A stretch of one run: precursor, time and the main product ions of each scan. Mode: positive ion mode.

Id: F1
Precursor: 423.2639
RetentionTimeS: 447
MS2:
134.9893 : 10;
153.0007 : 42;
154.0042 : 2;
162.9854 : 32;
180.9966 : 100;
181.9999 : 5;
199.0076 : 15;
237.0607 : 5;
255.0708 : 1;
311.1360 : 2

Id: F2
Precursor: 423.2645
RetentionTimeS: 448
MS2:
134.9894 : 12;
153.0008 : 50;
154.0041 : 2;
162.9855 : 36;
163.9890 : 2;
180.9967 : 100;
182.0004 : 5;
199.0076 : 15;
237.0607 : 4;
255.0719 : 1

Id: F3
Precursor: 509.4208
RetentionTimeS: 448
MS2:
85.1050 : 11;
89.0639 : 83;
133.0914 : 100;
177.1185 : 38;
183.2184 : 8;
274.1918 : 9;
283.1859 : 8;
296.2029 : 77;
296.7041 : 26;
327.2101 : 14

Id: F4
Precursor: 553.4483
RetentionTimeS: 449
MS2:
71.0899 : 6;
85.1045 : 15;
89.0635 : 51;
113.1377 : 6;
133.0911 : 100;
134.0952 : 8;
177.1186 : 37;
183.2183 : 12;
340.2306 : 29;
340.7303 : 12

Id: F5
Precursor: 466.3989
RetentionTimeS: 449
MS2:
85.1043 : 20;
89.0637 : 99;
133.0908 : 100;
153.0006 : 15;
162.9858 : 15;
177.1186 : 33;
180.9962 : 76;
199.0091 : 16;
252.1765 : 30;
283.1848 : 17

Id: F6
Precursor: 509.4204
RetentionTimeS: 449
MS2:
85.1045 : 14;
89.0637 : 78;
133.0916 : 100;
177.1184 : 26;
274.1892 : 8;
283.1830 : 11;
296.2025 : 40;
296.7045 : 19;
327.2135 : 10;
507.3284 : 10

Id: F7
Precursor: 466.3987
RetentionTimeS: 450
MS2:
85.1047 : 20;
89.0633 : 78;
133.0911 : 100;
153.0012 : 10;
161.0701 : 7;
177.1187 : 38;
180.9965 : 46;
239.1569 : 10;
252.1760 : 32;
283.1836 : 10

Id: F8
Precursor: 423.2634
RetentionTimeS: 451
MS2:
89.0634 : 3;
133.0906 : 3;
134.9891 : 12;
153.0004 : 51;
162.9853 : 35;
180.9963 : 100;
181.9997 : 4;
199.0069 : 16;
237.0605 : 5;
255.0712 : 2

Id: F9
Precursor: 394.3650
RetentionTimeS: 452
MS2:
85.1049 : 31;
89.0631 : 85;
133.0904 : 100;
151.1021 : 42;
195.1302 : 82;
230.1631 : 22;
252.1755 : 16;
277.1060 : 19;
377.3386 : 26;
391.7672 : 26

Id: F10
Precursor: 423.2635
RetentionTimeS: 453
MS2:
89.0638 : 3;
133.0905 : 3;
134.9892 : 10;
153.0003 : 48;
154.0042 : 2;
162.9851 : 32;
180.9961 : 100;
181.9997 : 5;
199.0072 : 16;
237.0600 : 4

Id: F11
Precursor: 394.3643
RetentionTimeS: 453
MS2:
71.0885 : 22;
89.0635 : 84;
133.0910 : 100;
145.1071 : 18;
151.1003 : 38;
159.1237 : 19;
195.1288 : 71;
207.0209 : 15;
230.1628 : 20;
391.2597 : 15

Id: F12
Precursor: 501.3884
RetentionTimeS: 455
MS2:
274.1920 : 1;
433.2050 : 1;
443.3470 : 3;
444.3542 : 1;
459.3186 : 1;
485.3603 : 1;
499.3706 : 2;
501.3887 : 100

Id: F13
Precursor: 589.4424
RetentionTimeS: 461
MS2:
587.4232 : 2;
589.4432 : 100

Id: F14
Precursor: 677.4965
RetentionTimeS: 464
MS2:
337.1141 : 10;
338.1160 : 2;
355.2925 : 1;
365.1452 : 20;
366.1511 : 4;
675.4609 : 1;
677.4972 : 100

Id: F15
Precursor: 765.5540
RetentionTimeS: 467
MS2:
311.2635 : 1;
337.1148 : 4;
338.1235 : 1;
355.2931 : 1;
449.2590 : 2;
451.2800 : 1;
762.4800 : 1;
762.5512 : 1;
763.5077 : 2;
765.5502 : 100

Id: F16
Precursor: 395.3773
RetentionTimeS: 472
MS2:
105.0737 : 29;
131.0897 : 30;
133.1042 : 45;
145.1054 : 100;
147.1213 : 61;
157.1064 : 30;
159.1218 : 99;
173.1390 : 29;
213.1714 : 27;
395.3769 : 100

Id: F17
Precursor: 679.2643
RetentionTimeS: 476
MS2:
133.0925 : 2;
165.0961 : 1;
337.1122 : 47;
338.1173 : 8;
339.1228 : 1;
365.1448 : 100;
366.1484 : 18;
367.1503 : 1;
676.4283 : 1;
677.4957 : 60

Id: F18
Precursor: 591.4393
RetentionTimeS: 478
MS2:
107.0537 : 1;
393.3572 : 1;
394.3665 : 1;
411.3722 : 100;
412.3753 : 33;
413.3826 : 4;
429.3834 : 5;
430.3848 : 1;
589.4415 : 68;
591.4473 : 5

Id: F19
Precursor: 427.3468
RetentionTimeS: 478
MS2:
157.1060 : 3;
179.0742 : 3;
225.0798 : 5;
273.2279 : 3;
277.1053 : 3;
381.3268 : 21;
382.3307 : 7;
411.3384 : 3;
425.3336 : 3;
427.3478 : 100

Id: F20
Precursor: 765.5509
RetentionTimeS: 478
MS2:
337.1147 : 6;
338.1109 : 1;
365.1412 : 1;
449.3145 : 32;
450.3176 : 10;
451.2754 : 7;
452.2749 : 2;
762.5657 : 2;
763.5359 : 3;
765.5513 : 100

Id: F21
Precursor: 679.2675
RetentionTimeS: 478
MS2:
337.1133 : 25;
338.1183 : 5;
365.1450 : 53;
366.1486 : 13;
367.1519 : 2;
677.4955 : 100

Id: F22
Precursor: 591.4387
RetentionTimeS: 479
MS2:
81.0719 : 2;
289.2570 : 2;
337.1180 : 2;
393.3612 : 3;
411.3716 : 100;
412.3761 : 32;
413.3766 : 5;
429.3781 : 4;
589.4396 : 79;
591.4362 : 7

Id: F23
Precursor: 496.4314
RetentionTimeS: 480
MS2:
89.0626 : 7;
109.1055 : 4;
133.0896 : 6;
383.1388 : 21;
439.2006 : 17;
440.2027 : 3;
493.3401 : 100;
494.2829 : 4;
494.3426 : 62;
494.5694 : 5

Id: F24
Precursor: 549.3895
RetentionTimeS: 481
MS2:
142.0656 : 1;
331.2208 : 1;
337.1138 : 8;
421.2284 : 1;
545.4179 : 1;
546.4189 : 20;
547.3702 : 7;
547.4160 : 8;
549.3885 : 100

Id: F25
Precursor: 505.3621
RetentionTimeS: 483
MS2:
337.1747 : 2;
501.3859 : 2;
502.3913 : 38;
503.3920 : 15;
505.3612 : 100

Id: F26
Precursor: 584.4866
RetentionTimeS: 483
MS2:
89.0624 : 100;
133.0902 : 100;
177.1176 : 67;
371.2301 : 22;
483.3773 : 30;
484.3750 : 30;
558.0328 : 28;
567.4539 : 35;
581.4095 : 36;
584.4924 : 27

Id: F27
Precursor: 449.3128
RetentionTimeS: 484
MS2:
171.1451 : 2;
362.2653 : 2;
363.2700 : 2;
447.3206 : 4;
449.3145 : 100

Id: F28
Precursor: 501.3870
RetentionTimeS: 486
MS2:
499.2858 : 1;
499.3726 : 1;
501.3871 : 100

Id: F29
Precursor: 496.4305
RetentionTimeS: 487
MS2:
89.0617 : 10;
133.0900 : 19;
161.1363 : 10;
177.1156 : 10;
365.2004 : 24;
439.2034 : 13;
441.2195 : 24;
493.3383 : 100;
494.3452 : 49;
494.5796 : 16

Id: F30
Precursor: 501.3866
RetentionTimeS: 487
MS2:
498.2902 : 2;
499.3074 : 1;
499.3687 : 2;
501.3873 : 100

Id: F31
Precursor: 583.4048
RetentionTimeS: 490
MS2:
85.1043 : 2;
89.0615 : 2;
133.0921 : 3;
267.1685 : 3;
337.1143 : 2;
483.3820 : 3;
558.0426 : 2;
580.3719 : 2;
581.4100 : 3;
583.4051 : 100

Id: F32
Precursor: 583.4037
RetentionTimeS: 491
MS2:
180.9946 : 10;
235.0092 : 12;
236.0098 : 5;
244.9842 : 5;
245.9958 : 5;
263.0008 : 24;
264.0037 : 10;
580.3904 : 5;
581.4084 : 4;
583.4053 : 100

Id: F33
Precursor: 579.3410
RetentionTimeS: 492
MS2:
162.9838 : 8;
180.9951 : 43;
199.0044 : 9;
219.0103 : 7;
235.0066 : 37;
237.0588 : 10;
244.9905 : 20;
263.0021 : 100;
264.0051 : 9;
319.0653 : 13

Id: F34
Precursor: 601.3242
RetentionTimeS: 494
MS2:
179.0735 : 12;
259.0407 : 16;
315.1047 : 39;
316.1084 : 5;
471.1852 : 10;
499.2544 : 12;
527.2497 : 18;
545.2601 : 18;
546.2656 : 5;
601.3240 : 100

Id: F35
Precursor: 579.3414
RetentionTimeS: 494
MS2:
152.9986 : 8;
180.9951 : 45;
199.0051 : 8;
216.9952 : 8;
219.0114 : 8;
235.0064 : 33;
244.9915 : 18;
263.0017 : 100;
264.0050 : 9;
319.0655 : 15

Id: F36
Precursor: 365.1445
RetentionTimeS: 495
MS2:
365.1443 : 100;
365.2018 : 5

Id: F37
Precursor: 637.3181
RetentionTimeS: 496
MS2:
147.1211 : 5;
337.0306 : 19;
393.0945 : 32;
394.0982 : 5;
525.1915 : 33;
526.1929 : 10;
581.2549 : 100;
582.2587 : 30;
583.2574 : 5;
637.3171 : 40

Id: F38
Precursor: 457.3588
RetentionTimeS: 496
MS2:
121.1061 : 6;
127.0425 : 11;
149.0610 : 7;
153.0230 : 6;
169.0182 : 8;
171.0326 : 6;
199.0273 : 22;
219.1826 : 7;
455.3661 : 13;
457.3589 : 100

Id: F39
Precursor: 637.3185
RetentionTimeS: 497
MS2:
147.1217 : 8;
325.2059 : 7;
337.0318 : 32;
393.0954 : 43;
469.1267 : 7;
525.1917 : 33;
526.1932 : 10;
581.2552 : 100;
582.2581 : 35;
637.3195 : 34

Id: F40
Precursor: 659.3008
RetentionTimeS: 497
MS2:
136.0682 : 4;
601.3373 : 4;
656.4792 : 6;
657.4644 : 55;
659.2995 : 100

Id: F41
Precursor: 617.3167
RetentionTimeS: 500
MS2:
269.1422 : 23;
315.1037 : 31;
393.9798 : 17;
456.0002 : 17;
476.0036 : 23;
477.9986 : 37;
540.0157 : 99;
558.0259 : 35;
615.4518 : 14;
617.3176 : 100

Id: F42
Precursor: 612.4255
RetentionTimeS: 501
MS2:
175.1356 : 2;
180.9942 : 2;
269.1455 : 2;
283.2712 : 3;
315.1045 : 4;
389.1778 : 2;
609.3624 : 3;
609.4156 : 3;
610.4162 : 2;
612.4251 : 100

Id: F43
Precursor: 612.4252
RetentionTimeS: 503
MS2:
269.1422 : 6;
315.1047 : 4;
317.1816 : 4;
389.1777 : 4;
543.2415 : 2;
561.2619 : 2;
609.3437 : 3;
609.4191 : 5;
609.9180 : 2;
612.4246 : 100

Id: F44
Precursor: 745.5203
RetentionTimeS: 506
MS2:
309.2846 : 2;
310.2884 : 2;
337.1116 : 2;
365.1418 : 2;
743.4274 : 2;
743.4729 : 3;
745.5220 : 100

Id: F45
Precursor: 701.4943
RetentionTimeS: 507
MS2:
310.2862 : 1;
337.1080 : 1;
365.1459 : 4;
698.4739 : 1;
699.4825 : 3;
701.4941 : 100

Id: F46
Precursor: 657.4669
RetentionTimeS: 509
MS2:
337.1115 : 3;
339.1177 : 3;
654.4301 : 2;
654.4641 : 2;
655.4706 : 4;
657.4672 : 100

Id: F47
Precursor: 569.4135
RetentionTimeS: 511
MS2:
368.3608 : 2;
566.4111 : 2;
567.4064 : 3;
567.8716 : 2;
569.4120 : 100

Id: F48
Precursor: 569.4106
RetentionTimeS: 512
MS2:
566.4260 : 4;
567.3846 : 6;
569.4137 : 100

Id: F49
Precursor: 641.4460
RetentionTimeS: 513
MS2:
175.1356 : 2;
305.1628 : 3;
325.2038 : 12;
326.2122 : 1;
337.1140 : 10;
638.4347 : 2;
638.9310 : 2;
639.4499 : 3;
641.4454 : 100

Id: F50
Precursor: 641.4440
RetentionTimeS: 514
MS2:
117.0940 : 2;
175.1392 : 1;
325.2049 : 9;
326.2071 : 2;
337.1101 : 6;
338.1145 : 2;
505.3462 : 1;
638.4297 : 2;
639.4105 : 2;
641.4457 : 100

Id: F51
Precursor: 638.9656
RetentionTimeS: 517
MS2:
175.1355 : 12;
313.2079 : 13;
325.2057 : 100;
326.2053 : 26;
337.1135 : 70;
505.3446 : 11;
635.4506 : 23;
636.4133 : 12;
637.4103 : 15;
637.4546 : 23

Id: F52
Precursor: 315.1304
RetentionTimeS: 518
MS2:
105.0371 : 24;
106.0407 : 3;
149.0635 : 100;
150.0668 : 10

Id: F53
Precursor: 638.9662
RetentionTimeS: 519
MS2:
133.0903 : 17;
157.1065 : 20;
305.1603 : 24;
325.2066 : 87;
326.2115 : 32;
337.1142 : 100;
338.1150 : 25;
505.3365 : 19;
637.3597 : 21;
637.4399 : 34

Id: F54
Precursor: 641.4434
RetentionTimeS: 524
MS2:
305.1622 : 13;
325.2046 : 51;
326.2092 : 12;
337.1125 : 36;
338.1143 : 9;
638.4297 : 7;
639.4241 : 12;
639.9187 : 5;
641.4441 : 100

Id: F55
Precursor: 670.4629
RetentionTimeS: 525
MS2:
325.2039 : 3;
365.1443 : 5;
389.2581 : 2;
447.3040 : 2;
667.4143 : 3;
667.4592 : 4;
667.5176 : 5;
668.4110 : 2;
668.5295 : 2;
670.4653 : 100

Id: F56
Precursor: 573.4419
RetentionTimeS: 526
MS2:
237.0116 : 9;
255.0207 : 4;
261.1147 : 13;
337.1116 : 27;
338.1123 : 6;
365.1382 : 8;
571.3869 : 7;
571.4308 : 13;
573.4414 : 100

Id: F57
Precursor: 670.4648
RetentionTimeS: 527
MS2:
325.2018 : 1;
365.1418 : 1;
389.2679 : 1;
447.3002 : 1;
505.3463 : 1;
667.4123 : 2;
667.5248 : 2;
668.4138 : 1;
668.4695 : 1;
670.4661 : 100

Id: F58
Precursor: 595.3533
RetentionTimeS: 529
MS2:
199.1372 : 4;
261.1328 : 8;
537.2736 : 14;
539.2927 : 9;
540.2887 : 4;
592.3918 : 4;
593.3379 : 68;
595.3556 : 100

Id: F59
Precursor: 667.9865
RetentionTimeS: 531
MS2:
115.0786 : 36;
117.0975 : 37;
313.2049 : 58;
325.2062 : 59;
365.1405 : 66;
366.1439 : 37;
389.2620 : 30;
664.4832 : 44;
665.4438 : 37;
665.5070 : 100

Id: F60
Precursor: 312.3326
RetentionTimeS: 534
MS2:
88.0766 : 7;
105.0367 : 22;
116.9748 : 15;
118.9699 : 7;
135.0838 : 13;
139.9914 : 11;
141.9895 : 5;
149.0639 : 100;
175.1550 : 5;
312.3320 : 42

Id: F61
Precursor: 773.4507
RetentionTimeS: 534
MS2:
315.1044 : 3;
335.2256 : 3;
337.1113 : 34;
338.1119 : 3;
459.3302 : 100;
460.3349 : 36;
461.3396 : 7;
487.1766 : 3;
770.5634 : 3;
771.5328 : 3

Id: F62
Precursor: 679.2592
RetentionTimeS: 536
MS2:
108.0890 : 2;
117.0927 : 3;
175.1353 : 3;
337.1101 : 51;
338.1149 : 9;
365.1425 : 100;
366.1459 : 21;
367.1493 : 3;
677.4061 : 2;
677.4929 : 3

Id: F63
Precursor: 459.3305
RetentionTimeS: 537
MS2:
123.1201 : 2;
177.1697 : 2;
219.1407 : 2;
411.3708 : 10;
412.3795 : 2;
439.3636 : 13;
440.3800 : 3;
456.3789 : 3;
457.3412 : 5;
459.3301 : 100

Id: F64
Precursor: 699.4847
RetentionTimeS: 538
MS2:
117.0939 : 2;
175.1342 : 1;
349.1922 : 1;
447.3040 : 1;
459.3329 : 1;
505.3397 : 1;
696.4723 : 1;
697.4718 : 1;
697.9659 : 1;
699.4860 : 100

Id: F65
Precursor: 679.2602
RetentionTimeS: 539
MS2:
87.0472 : 3;
108.0880 : 4;
117.0942 : 6;
157.1267 : 2;
175.1372 : 3;
337.1108 : 52;
338.1143 : 11;
365.1413 : 100;
366.1455 : 25;
367.1499 : 2

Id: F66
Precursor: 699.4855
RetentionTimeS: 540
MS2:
117.0932 : 2;
175.1366 : 1;
337.1075 : 1;
389.2569 : 1;
447.2947 : 1;
505.3443 : 1;
563.3810 : 1;
679.4694 : 1;
697.4717 : 1;
699.4850 : 100

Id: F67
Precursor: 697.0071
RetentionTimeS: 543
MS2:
115.0781 : 8;
337.1111 : 7;
355.3049 : 9;
384.3331 : 100;
385.3344 : 8;
389.2553 : 9;
401.3615 : 45;
447.2970 : 7;
665.6031 : 32;
693.4689 : 8

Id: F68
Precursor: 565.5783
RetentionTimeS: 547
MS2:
281.3036 : 10;
282.2837 : 100;
283.2823 : 20;
299.3103 : 19;
300.3166 : 10;
309.3312 : 16;
310.3141 : 77;
311.3187 : 16;
327.3454 : 23;
563.3998 : 11

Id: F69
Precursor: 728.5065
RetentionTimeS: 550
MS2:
389.2522 : 2;
447.2971 : 2;
505.3382 : 2;
621.4283 : 2;
724.9783 : 2;
725.4995 : 10;
725.8416 : 13;
726.1718 : 9;
726.5042 : 5;
728.5058 : 100

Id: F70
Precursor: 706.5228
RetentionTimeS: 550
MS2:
87.0454 : 13;
99.0832 : 6;
108.0884 : 11;
115.0771 : 9;
117.0944 : 21;
157.1255 : 9;
175.1368 : 14;
233.1794 : 10;
365.1416 : 100;
366.1429 : 18

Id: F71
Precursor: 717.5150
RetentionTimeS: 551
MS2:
117.0944 : 85;
175.1359 : 56;
186.1273 : 38;
233.1763 : 42;
389.2565 : 72;
447.2990 : 93;
505.3405 : 100;
563.3845 : 80;
621.4288 : 57;
679.4658 : 51

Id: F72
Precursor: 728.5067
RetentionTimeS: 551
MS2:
175.1365 : 1;
389.2596 : 1;
447.2991 : 2;
563.3787 : 1;
621.4309 : 1;
725.5046 : 6;
725.8391 : 7;
726.1740 : 5;
726.5054 : 3;
728.5056 : 100

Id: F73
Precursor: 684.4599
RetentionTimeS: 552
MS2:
364.3669 : 9;
365.1418 : 14;
366.1451 : 16;
367.1501 : 9;
381.3887 : 20;
645.6373 : 16;
646.6376 : 15;
680.9560 : 9;
681.4591 : 10;
684.4623 : 100

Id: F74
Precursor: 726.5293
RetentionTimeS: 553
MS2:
117.0926 : 35;
175.1373 : 43;
337.1096 : 100;
447.2988 : 50;
505.3430 : 33;
563.3829 : 41;
621.4257 : 50;
723.4016 : 93;
724.4108 : 53;
724.9724 : 47

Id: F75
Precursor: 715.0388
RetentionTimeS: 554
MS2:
115.0773 : 44;
117.0934 : 96;
175.1371 : 65;
313.2008 : 39;
389.2580 : 91;
447.2987 : 100;
505.3398 : 88;
563.3839 : 62;
621.4266 : 56;
679.4659 : 41

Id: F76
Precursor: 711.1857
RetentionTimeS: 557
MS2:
117.0943 : 18;
157.1255 : 10;
175.1367 : 28;
337.1118 : 15;
365.1405 : 61;
366.1451 : 40;
653.3580 : 14;
707.4050 : 19;
708.4126 : 26;
709.4222 : 100

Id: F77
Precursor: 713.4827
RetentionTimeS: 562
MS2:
108.0891 : 11;
115.0796 : 7;
117.0930 : 8;
157.1256 : 6;
337.1115 : 6;
389.2567 : 10;
447.2924 : 6;
679.4699 : 7;
711.4387 : 10;
713.4815 : 100

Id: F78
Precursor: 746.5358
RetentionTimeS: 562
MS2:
117.0940 : 66;
175.1367 : 78;
233.1773 : 44;
389.2552 : 85;
447.3009 : 100;
505.3408 : 87;
563.3823 : 76;
621.4254 : 62;
679.4711 : 48;
737.5051 : 35

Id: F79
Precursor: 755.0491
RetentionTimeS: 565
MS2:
99.0840 : 34;
117.0930 : 50;
175.1308 : 34;
186.1270 : 45;
389.2563 : 52;
447.2976 : 83;
505.3372 : 100;
563.3795 : 75;
621.4245 : 66;
679.4760 : 46

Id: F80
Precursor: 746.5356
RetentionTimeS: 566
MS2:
115.0779 : 38;
117.0937 : 58;
175.1357 : 52;
389.2566 : 100;
447.2995 : 86;
505.3431 : 97;
563.3838 : 61;
621.4244 : 48;
679.4658 : 36;
737.5153 : 50

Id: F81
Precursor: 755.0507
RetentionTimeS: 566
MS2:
117.0914 : 49;
157.1059 : 79;
175.1377 : 79;
389.2566 : 91;
447.2976 : 70;
505.3397 : 96;
563.3842 : 100;
621.4217 : 85;
679.4658 : 57;
751.5263 : 41

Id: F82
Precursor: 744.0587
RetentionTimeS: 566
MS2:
115.0771 : 40;
117.0937 : 75;
175.1369 : 42;
389.2559 : 76;
447.2989 : 100;
505.3397 : 72;
563.3810 : 72;
621.4274 : 60;
679.4688 : 35;
737.5144 : 33

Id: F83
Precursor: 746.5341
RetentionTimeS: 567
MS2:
115.0782 : 82;
117.0939 : 74;
175.1361 : 59;
389.2559 : 82;
447.2973 : 100;
505.3403 : 89;
563.3850 : 66;
621.4270 : 72;
679.4675 : 60;
737.5094 : 48

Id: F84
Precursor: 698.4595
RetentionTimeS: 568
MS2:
87.0457 : 4;
101.0638 : 6;
337.1064 : 5;
384.3222 : 6;
401.3634 : 4;
675.4497 : 7;
675.9580 : 6;
695.5610 : 4;
698.4570 : 100

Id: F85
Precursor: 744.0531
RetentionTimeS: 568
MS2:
117.0936 : 45;
175.1362 : 32;
389.2564 : 52;
447.2990 : 68;
505.3417 : 48;
563.3840 : 45;
621.4279 : 40;
679.4685 : 41;
737.5092 : 34;
742.5027 : 100

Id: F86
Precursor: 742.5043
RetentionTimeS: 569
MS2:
115.0777 : 25;
117.0944 : 18;
175.1364 : 16;
389.2573 : 24;
447.2949 : 22;
505.3411 : 20;
563.3832 : 25;
621.4260 : 19;
737.5142 : 15;
742.5010 : 100

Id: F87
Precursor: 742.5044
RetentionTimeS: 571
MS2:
115.0794 : 6;
117.0946 : 5;
389.2549 : 5;
447.2968 : 11;
503.3303 : 6;
505.3445 : 5;
563.3938 : 5;
621.4284 : 6;
679.4662 : 5;
742.5001 : 100

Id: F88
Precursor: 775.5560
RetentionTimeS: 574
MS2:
117.0931 : 85;
175.1352 : 82;
331.2131 : 39;
389.2566 : 100;
447.2979 : 89;
505.3410 : 94;
563.3810 : 81;
621.4273 : 66;
679.4630 : 52;
737.5093 : 66

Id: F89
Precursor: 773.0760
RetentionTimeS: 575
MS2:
117.0933 : 75;
157.1262 : 46;
175.1357 : 61;
389.2558 : 92;
447.2972 : 100;
505.3398 : 95;
563.3813 : 75;
621.4257 : 58;
679.4649 : 42;
737.5131 : 43

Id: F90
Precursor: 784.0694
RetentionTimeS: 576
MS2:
117.0927 : 78;
175.1369 : 54;
233.1783 : 41;
389.2579 : 47;
447.2993 : 76;
505.3366 : 63;
563.3813 : 56;
621.4239 : 100;
679.4691 : 57;
737.5106 : 44

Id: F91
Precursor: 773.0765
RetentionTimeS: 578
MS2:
115.0774 : 48;
117.0934 : 75;
175.1372 : 57;
389.2565 : 86;
447.2985 : 93;
505.3392 : 100;
563.3837 : 66;
621.4242 : 93;
679.4678 : 68;
737.5078 : 46

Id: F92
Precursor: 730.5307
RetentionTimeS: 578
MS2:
108.0884 : 14;
117.0930 : 13;
175.1367 : 11;
186.1260 : 6;
365.1389 : 6;
704.4708 : 9;
727.4761 : 100;
727.9794 : 85;
728.4805 : 58;
728.9794 : 13

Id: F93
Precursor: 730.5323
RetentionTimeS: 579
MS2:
108.0891 : 19;
115.0759 : 10;
117.0942 : 10;
137.1090 : 9;
157.1267 : 8;
175.1359 : 8;
727.4764 : 100;
727.9828 : 88;
728.4799 : 47;
728.9868 : 15

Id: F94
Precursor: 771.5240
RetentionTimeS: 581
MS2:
115.0777 : 13;
117.0924 : 18;
389.2567 : 18;
447.2957 : 14;
503.3242 : 13;
505.3395 : 16;
563.3799 : 18;
621.4247 : 12;
679.4689 : 18;
771.5236 : 100

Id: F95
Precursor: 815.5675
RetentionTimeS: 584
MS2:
157.1115 : 2;
186.1284 : 2;
337.1140 : 2;
338.1161 : 1;
447.2904 : 2;
506.3456 : 1;
621.4276 : 2;
679.4689 : 2;
737.5161 : 3;
815.5677 : 100

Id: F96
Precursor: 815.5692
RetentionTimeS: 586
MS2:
117.0951 : 1;
157.1058 : 1;
186.1273 : 2;
337.1126 : 1;
389.2548 : 2;
447.3005 : 2;
563.3864 : 1;
679.4697 : 2;
737.5132 : 1;
815.5670 : 100

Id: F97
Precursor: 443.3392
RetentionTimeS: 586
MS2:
441.3246 : 9;
443.3409 : 100

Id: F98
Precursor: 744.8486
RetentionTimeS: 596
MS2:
186.1255 : 5;
261.1403 : 4;
262.2555 : 9;
337.1080 : 5;
409.2696 : 8;
467.3163 : 7;
496.3288 : 5;
525.3508 : 5;
612.9240 : 5;
744.8490 : 100

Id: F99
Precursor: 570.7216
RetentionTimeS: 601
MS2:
174.0768 : 6;
175.0723 : 5;
203.0961 : 4;
233.1176 : 3;
247.0476 : 3;
249.0661 : 2;
261.1390 : 4;
365.1457 : 4;
505.3451 : 3;
570.7209 : 100

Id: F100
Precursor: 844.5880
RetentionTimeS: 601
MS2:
117.0919 : 2;
186.1288 : 2;
447.2961 : 3;
505.3439 : 2;
563.3860 : 3;
621.4249 : 2;
622.4287 : 2;
679.4775 : 2;
795.5535 : 2;
844.5892 : 100

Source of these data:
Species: Homo sapiens
MS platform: maXis
Preparation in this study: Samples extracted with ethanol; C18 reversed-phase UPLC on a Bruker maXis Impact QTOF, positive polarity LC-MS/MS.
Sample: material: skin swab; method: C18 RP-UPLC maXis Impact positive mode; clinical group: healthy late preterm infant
